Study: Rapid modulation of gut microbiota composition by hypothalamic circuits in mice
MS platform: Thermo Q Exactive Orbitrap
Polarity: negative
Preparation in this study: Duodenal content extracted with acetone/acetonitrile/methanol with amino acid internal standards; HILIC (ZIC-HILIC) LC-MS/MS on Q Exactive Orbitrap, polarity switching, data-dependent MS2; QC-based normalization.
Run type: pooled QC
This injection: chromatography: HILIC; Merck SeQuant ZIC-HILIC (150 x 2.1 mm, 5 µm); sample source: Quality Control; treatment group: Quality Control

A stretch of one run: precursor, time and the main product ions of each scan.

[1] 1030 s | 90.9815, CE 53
(52.8676, 79%)
(68.7219, 88%)
(78.7289, 79%)
(86.0758, 100%)

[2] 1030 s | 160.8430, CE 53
(50.5478, 21%)
(58.7799, 24%)
(59.1688, 19%)
(63.2738, 19%)
(67.5751, 21%)
(70.7938, 24%)
(78.6062, 20%)
(100.3469, 22%)
(113.0545, 28%)
(125.8223, 29%)
(135.2505, 25%)
(154.7508, 25%)
(160.8435, 100%)

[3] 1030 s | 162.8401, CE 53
(55.1511, 31%)
(59.8275, 27%)
(61.9885, 70%)
(68.4638, 27%)
(82.1643, 27%)
(97.9983, 29%)
(162.8406, 100%)

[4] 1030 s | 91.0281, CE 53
(53.0846, 73%)
(54.9709, 85%)
(56.9081, 68%)
(56.9553, 79%)
(57.0009, 76%)
(60.0265, 75%)
(60.0662, 70%)
(61.0531, 69%)
(61.9905, 86%)
(62.0780, 85%)
(63.9621, 80%)
(64.9751, 68%)
(65.0381, 89%)
(65.9568, 77%)
(67.8992, 80%)
(68.9529, 80%)
(69.0963, 87%)
(79.9481, 90%)
(80.0701, 77%)
(83.9835, 77%)
(88.1030, 100%)
(88.1082, 81%)
(88.1167, 85%)
(88.8710, 98%)

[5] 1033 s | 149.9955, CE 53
(92.9454, 53%)
(97.9367, 65%)
(149.9957, 100%)

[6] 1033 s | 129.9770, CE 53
(56.4051, 4%)
(59.6463, 4%)
(61.9883, 100%)
(72.2436, 3%)
(88.0412, 5%)
(109.7874, 4%)

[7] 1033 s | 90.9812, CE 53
(54.9008, 87%)
(57.1378, 83%)
(66.0610, 100%)
(72.5400, 85%)
(79.8137, 94%)

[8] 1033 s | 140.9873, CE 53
(68.9797, 85%)
(78.9900, 87%)
(91.9911, 100%)
(137.1380, 92%)

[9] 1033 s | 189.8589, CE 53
(61.9883, 100%)
(91.9927, 20%)
(143.8663, 53%)
(161.8768, 36%)
(173.0343, 12%)
(188.1920, 11%)

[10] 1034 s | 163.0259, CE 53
(59.0746, 28%)
(61.9885, 100%)
(75.8833, 34%)
(81.1000, 29%)
(91.9919, 41%)
(116.9772, 36%)
(145.8117, 32%)

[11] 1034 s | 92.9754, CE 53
(55.6116, 70%)
(64.0719, 69%)
(65.0145, 100%)

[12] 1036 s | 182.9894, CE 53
(68.9958, 100%)
(112.9872, 27%)

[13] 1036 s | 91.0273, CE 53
(60.4306, 90%)
(61.3744, 83%)
(81.4336, 92%)
(82.8929, 100%)

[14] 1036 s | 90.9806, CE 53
(55.9894, 97%)
(62.4180, 87%)
(69.6136, 100%)

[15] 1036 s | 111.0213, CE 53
(58.4722, 27%)
(71.5162, 34%)
(78.6489, 30%)
(78.9596, 100%)
(111.0216, 56%)

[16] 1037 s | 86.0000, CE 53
(51.1735, 20%)
(55.3973, 21%)
(59.7025, 22%)
(59.9144, 22%)
(81.5016, 24%)
(86.0002, 100%)

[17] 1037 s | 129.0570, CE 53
(51.0328, 9%)
(51.5456, 10%)
(54.1382, 9%)
(84.9437, 100%)

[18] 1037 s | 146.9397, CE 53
(61.9883, 100%)

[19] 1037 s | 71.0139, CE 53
(53.0032, 11%)
(71.0139, 100%)

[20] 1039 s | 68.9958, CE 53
(54.7767, 100%)
(55.5399, 82%)
(63.8746, 85%)

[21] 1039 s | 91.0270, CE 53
(52.5481, 78%)
(66.8040, 85%)
(73.1149, 100%)

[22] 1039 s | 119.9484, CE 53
(50.5521, 10%)
(61.4977, 8%)
(61.9883, 100%)
(70.9994, 7%)
(91.9903, 11%)
(95.4879, 8%)
(97.6519, 9%)
(101.1422, 9%)

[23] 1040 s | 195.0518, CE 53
(453.6597, 77%)
(493.9177, 78%)
(780.2329, 100%)
(2037.0989, 100%)

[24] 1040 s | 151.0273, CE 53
(59.7229, 49%)
(100.8126, 47%)
(103.1791, 47%)
(108.0217, 100%)
(151.0275, 96%)

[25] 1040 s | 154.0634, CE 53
(72.4791, 47%)
(76.8036, 47%)
(84.2237, 54%)
(88.6423, 51%)
(91.9913, 100%)
(97.6210, 51%)
(116.2890, 51%)
(154.0640, 64%)

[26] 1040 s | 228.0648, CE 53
(50.9828, 33%)
(78.9595, 100%)
(91.9884, 70%)
(91.9934, 54%)
(119.8578, 48%)
(188.1311, 45%)

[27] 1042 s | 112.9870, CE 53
(68.9958, 100%)
(112.9872, 3%)

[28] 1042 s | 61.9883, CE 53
(61.9883, 100%)

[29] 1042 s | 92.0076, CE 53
(64.9483, 96%)
(67.0753, 91%)
(71.2277, 100%)
(76.1179, 98%)
(77.9162, 86%)

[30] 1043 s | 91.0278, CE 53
(51.2427, 86%)
(55.6091, 98%)
(62.1388, 93%)
(72.4013, 96%)
(74.7469, 85%)
(75.6440, 88%)
(79.4015, 90%)
(83.2282, 95%)
(84.8401, 100%)

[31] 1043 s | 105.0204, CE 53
(54.5301, 6%)
(56.1765, 5%)
(56.1794, 6%)
(57.2103, 6%)
(59.0138, 100%)
(60.8079, 6%)
(67.6815, 7%)
(78.3822, 6%)
(81.7498, 6%)
(86.7050, 6%)

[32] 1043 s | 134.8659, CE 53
(65.0146, 46%)
(66.0098, 20%)
(66.0538, 7%)
(89.0250, 28%)
(91.9918, 8%)
(92.0262, 100%)
(134.8670, 59%)

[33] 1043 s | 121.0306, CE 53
(50.4632, 19%)
(96.5824, 25%)
(121.0310, 100%)

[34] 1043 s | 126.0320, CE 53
(56.4950, 70%)
(57.8110, 80%)
(71.8497, 93%)
(73.8313, 100%)

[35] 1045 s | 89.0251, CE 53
(51.7253, 2%)
(78.1889, 2%)
(89.0251, 100%)

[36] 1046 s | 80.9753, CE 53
(64.5382, 96%)
(70.2685, 100%)

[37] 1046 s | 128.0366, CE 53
(74.5721, 13%)
(104.8241, 15%)
(128.0368, 100%)

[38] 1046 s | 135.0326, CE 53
(63.0196, 4%)
(65.0146, 48%)
(66.0099, 20%)
(80.0325, 5%)
(84.1035, 5%)
(89.0252, 16%)
(92.0262, 100%)
(106.0300, 6%)
(135.0326, 55%)

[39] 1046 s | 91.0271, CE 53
(60.3982, 82%)
(63.3747, 83%)
(70.2929, 87%)
(75.5174, 76%)
(82.4748, 100%)

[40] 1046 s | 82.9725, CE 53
(50.7722, 83%)
(57.6335, 100%)
(59.8687, 92%)

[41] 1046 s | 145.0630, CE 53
(69.6727, 77%)
(74.2706, 88%)
(80.9963, 100%)
(81.5005, 86%)
(85.3628, 77%)

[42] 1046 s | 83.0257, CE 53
(52.4715, 16%)
(67.5472, 17%)
(68.5245, 18%)
(69.8717, 17%)
(83.0255, 100%)

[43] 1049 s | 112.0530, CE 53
(58.9840, 2%)
(60.0753, 3%)
(89.9246, 3%)
(91.9920, 3%)
(112.0530, 100%)

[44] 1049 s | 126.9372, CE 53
(60.0846, 5%)
(74.0347, 6%)
(82.9466, 100%)
(83.0631, 7%)
(91.9915, 14%)
(112.9405, 7%)

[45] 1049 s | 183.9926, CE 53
(68.9958, 100%)
(69.9991, 48%)
(108.9606, 6%)
(112.9866, 8%)
(113.9904, 21%)
(137.9077, 7%)
(142.1734, 7%)

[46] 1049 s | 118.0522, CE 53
(57.4004, 34%)
(59.3869, 28%)
(61.9047, 31%)
(63.2320, 35%)
(65.2733, 36%)
(74.0250, 100%)
(83.2647, 32%)
(91.9910, 43%)
(110.3370, 34%)

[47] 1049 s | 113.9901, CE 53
(50.0425, 36%)
(50.9399, 41%)
(52.0377, 39%)
(68.9958, 100%)
(69.9994, 53%)

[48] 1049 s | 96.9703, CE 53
(78.9595, 100%)
(79.9579, 42%)
(91.9926, 8%)

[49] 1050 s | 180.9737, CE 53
(68.0589, 65%)
(91.9913, 90%)
(92.0265, 100%)
(92.9210, 82%)
(131.8897, 75%)
(135.0324, 81%)
(155.1595, 75%)

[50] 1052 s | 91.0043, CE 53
(53.6577, 98%)
(56.4966, 100%)
(68.2243, 100%)
(86.3757, 100%)

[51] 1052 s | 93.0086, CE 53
(52.3533, 96%)
(61.7787, 93%)
(87.8457, 100%)
